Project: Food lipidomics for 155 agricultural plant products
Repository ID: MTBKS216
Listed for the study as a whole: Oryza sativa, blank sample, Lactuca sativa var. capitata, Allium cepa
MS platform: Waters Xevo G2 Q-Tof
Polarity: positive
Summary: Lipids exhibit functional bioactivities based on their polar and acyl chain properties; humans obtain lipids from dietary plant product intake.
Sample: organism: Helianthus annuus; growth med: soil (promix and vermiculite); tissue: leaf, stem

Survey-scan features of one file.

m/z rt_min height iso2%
190.953 14.24 5.0e2 -
171.148 14.25 3.1e2 -
207.156 14.26 4.3e2 -
147.933 14.27 6.4e2 -
188.961 14.27 5.8e2 -
170.124 14.27 4.8e2 -
118.083 14.28 4.8e2 -
188.956 14.31 5.9e2 -
147.926 14.32 5.5e2 -
118.086 14.32 4.9e2 -
188.960 14.33 6.4e2 -
146.980 14.33 8.2e2 -
190.957 14.34 5.6e2 -
170.127 14.35 5.3e2 -
103.954 14.35 3.1e2 -
171.150 14.36 3.9e2 -
147.931 14.36 7.9e2 -
169.081 14.36 3.3e2 -
118.084 14.39 4.9e2 -
118.087 14.39 5.5e2 -
318.137 14.43 4.1e2 -
170.128 14.43 4.2e2 -
118.083 14.45 4.0e2 -
103.954 14.48 3.2e2 -
